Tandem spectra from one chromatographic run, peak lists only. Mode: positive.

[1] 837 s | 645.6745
266.125/6%
282.986/9%
311.121/6%
342.983/7%
344.053/6%
371.069/18%
385.147/7%
389.019/6%
392.952/12%
394.049/8%
419.069/7%
459.123/7%
487.176/8%
525.261/6%
537.366/6%
597.429/8%
599.433/7%
601.364/21%
602.418/8%
623.397/70%
624.429/100%
625.379/59%
626.178/10%
626.470/11%
640.390/15%
641.457/71%
642.414/29%
643.395/27%

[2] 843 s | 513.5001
222.865/23%
226.929/19%
260.928/19%
283.188/31%
310.334/22%
315.334/14%
327.005/45%
361.989/11%
370.928/16%
377.053/27%
407.177/10%
426.959/21%
428.209/15%
430.991/26%
435.177/10%
436.928/38%
453.084/10%
456.178/26%
466.897/15%
476.397/33%
486.339/18%
494.115/28%
494.308/17%
494.838/42%
495.209/100%
496.115/18%
497.396/13%
511.387/22%

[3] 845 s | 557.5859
215.866/18%
226.866/16%
269.210/18%
271.209/19%
297.053/16%
300.980/24%
303.084/21%
312.115/23%
332.866/25%
369.104/23%
370.923/39%
371.113/38%
373.126/27%
388.021/18%
474.992/23%
483.116/32%
500.229/21%
500.365/16%
511.116/25%
513.428/20%
522.342/37%
538.144/48%
538.868/36%
539.276/100%
540.123/22%
540.366/26%
541.366/29%
555.256/31%

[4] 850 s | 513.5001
157.146/9%
227.928/17%
228.978/69%
230.803/15%
254.084/37%
256.143/13%
261.051/10%
271.147/12%
276.958/9%
283.084/20%
309.085/21%
309.928/34%
327.091/18%
329.147/16%
402.057/35%
432.022/34%
432.866/10%
437.240/19%
466.120/41%
467.209/12%
467.528/14%
469.137/35%
492.241/19%
494.053/32%
494.835/26%
495.171/100%
496.241/14%
511.287/53%

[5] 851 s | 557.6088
152.948/17%
164.991/18%
176.866/15%
194.865/19%
199.022/12%
221.022/19%
221.928/14%
276.974/23%
279.928/26%
288.997/31%
298.147/14%
300.867/14%
327.117/34%
369.866/24%
371.014/100%
375.835/19%
428.210/15%
439.072/54%
456.803/25%
459.024/18%
469.178/12%
475.889/17%
476.866/15%
489.087/22%
510.209/12%
512.428/15%
539.141/36%
540.269/37%

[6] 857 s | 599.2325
221.148/26%
258.909/29%
294.995/31%
308.910/36%
311.259/99%
327.983/24%
342.905/33%
372.073/66%
422.147/34%
431.116/23%
436.139/33%
437.128/35%
476.177/38%
482.278/23%
485.274/24%
515.161/25%
517.062/45%
518.153/34%
527.349/24%
542.415/31%
554.262/41%
579.246/65%
580.396/100%
581.491/27%
582.256/41%
583.167/39%
597.088/64%
597.519/30%

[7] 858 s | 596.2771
254.835/13%
255.959/16%
271.041/20%
308.998/12%
309.217/26%
310.258/58%
311.152/25%
312.993/51%
328.286/16%
341.064/25%
343.115/27%
418.979/16%
475.062/47%
475.951/14%
478.805/22%
481.125/16%
483.053/12%
495.116/13%
509.059/20%
513.040/12%
517.207/16%
549.245/17%
564.303/17%
569.428/14%
576.275/51%
577.335/13%
577.493/14%
579.328/100%

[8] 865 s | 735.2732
385.152/22%
386.121/7%
396.999/2%
501.242/69%
502.217/30%
503.137/3%
503.339/2%
504.206/2%
515.162/3%
517.164/6%
517.819/2%
518.361/2%
519.247/57%
520.207/19%
521.222/2%
533.198/3%
635.283/4%
652.445/3%
653.358/100%
654.290/42%
655.289/7%
730.503/3%
731.527/14%
732.527/7%
733.500/8%

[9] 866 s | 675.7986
284.961/16%
335.965/25%
389.004/46%
389.961/12%
391.104/18%
418.983/100%
420.063/17%
447.103/23%
464.053/12%
495.099/44%
541.197/61%
542.219/20%
543.243/13%
545.237/10%
576.146/14%
584.308/11%
591.240/15%
592.182/13%
593.366/32%
593.680/13%
594.172/11%
615.507/10%
630.435/10%
645.474/13%
653.399/10%
656.494/16%
657.378/52%
658.487/10%

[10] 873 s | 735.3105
350.717/8%
386.035/8%
419.016/10%
436.084/7%
469.272/6%
500.971/12%
501.330/8%
501.954/13%
502.172/33%
519.086/9%
556.241/9%
557.401/9%
571.085/6%
577.189/8%
615.492/7%
620.584/6%
627.272/7%
653.203/16%
654.327/46%
660.368/8%
665.334/7%
697.308/11%
699.271/10%
706.365/7%
712.929/9%
717.430/7%
733.498/100%
735.313/15%

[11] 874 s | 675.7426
376.999/57%
395.096/33%
402.073/64%
404.440/72%
418.049/33%
418.873/44%
441.037/38%
447.157/46%
449.001/36%
463.060/36%
479.116/34%
505.068/41%
541.258/81%
545.260/95%
584.147/52%
587.618/35%
592.339/40%
593.245/100%
593.555/33%
593.758/39%
619.459/44%
630.511/34%
636.117/37%
640.115/45%
653.054/33%
657.376/54%
658.396/32%
659.497/64%

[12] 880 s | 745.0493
463.093/11%
551.195/2%
607.346/10%
608.332/6%
663.381/100%
664.366/54%
665.397/15%
675.417/3%
676.362/6%
743.200/2%

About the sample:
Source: Fungi
Instrument: amaZon X
Preparation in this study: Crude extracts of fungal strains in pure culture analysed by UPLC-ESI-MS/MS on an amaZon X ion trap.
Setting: root endosphere isolate
Material: crude extract of pure fungal culture
Method: UPLC-ESI-MS/MS, amaZon X
Study: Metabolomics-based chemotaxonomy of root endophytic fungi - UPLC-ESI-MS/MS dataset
